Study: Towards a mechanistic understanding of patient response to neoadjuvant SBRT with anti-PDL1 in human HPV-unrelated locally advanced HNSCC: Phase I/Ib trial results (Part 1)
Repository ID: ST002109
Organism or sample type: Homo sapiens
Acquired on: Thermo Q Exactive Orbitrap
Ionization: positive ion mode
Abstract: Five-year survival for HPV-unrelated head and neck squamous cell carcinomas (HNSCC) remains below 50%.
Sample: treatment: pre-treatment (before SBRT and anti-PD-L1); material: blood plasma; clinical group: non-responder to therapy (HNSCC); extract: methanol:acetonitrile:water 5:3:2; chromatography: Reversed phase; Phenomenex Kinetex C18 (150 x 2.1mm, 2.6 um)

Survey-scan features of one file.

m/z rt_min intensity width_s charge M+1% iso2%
169.986 0.64 7.1e5 4 - - -
318.970 0.64 6.0e5 1 - - -
248.999 0.64 5.1e5 1 - - -
192.024 0.64 5.1e5 3 - - -
151.039 0.64 4.8e5 1 - - -
198.862 0.64 3.8e5 3 - - -
320.967 0.64 3.2e5 1 - - -
140.068 0.64 2.1e7 1 1 6 -
104.071 0.64 4.4e6 2 - - -
160.034 0.64 2.7e6 1 - - -
146.117 0.64 2.4e6 2 - - -
74.097 0.64 1.4e6 5 - - -
122.027 0.64 1.0e6 2 - - -
141.066 0.64 6.1e5 2 - - -
179.048 0.64 5.2e5 1 - - -
170.033 0.64 3.7e5 2 - - -
196.865 0.64 3.3e5 3 - - -
116.071 0.65 2.0e8 1 1 6 -
70.066 0.65 1.1e7 1 1 5 -
83.022 0.65 5.4e6 2 - - -
138.052 0.65 3.9e6 1 - - -
102.067 0.65 2.2e6 4 - - -
121.072 0.65 2.1e6 1 - - -
175.108 0.65 1.2e6 2 - - -
173.092 0.65 1.0e6 1 - - -
187.058 0.65 9.0e5 2 - - -
117.068 0.65 7.6e5 1 - - -
197.089 0.65 6.8e5 1 - - -
138.055 0.65 6.6e5 3 - - -
143.081 0.65 6.4e5 2 - - -
252.077 0.65 6.1e5 1 - - -
185.032 0.65 5.7e5 4 - - -
118.086 0.66 3.1e8 1 1 5 3
72.082 0.66 1.0e8 1 - - -
144.102 0.66 6.6e7 1 1 7 -
182.081 0.66 6.0e7 1 1 11 -
204.123 0.66 5.1e7 1 1 11 -
150.058 0.66 2.4e7 1 1 5 4
130.086 0.66 2.1e7 1 1 8 -
165.055 0.66 1.7e7 1 1 9 -
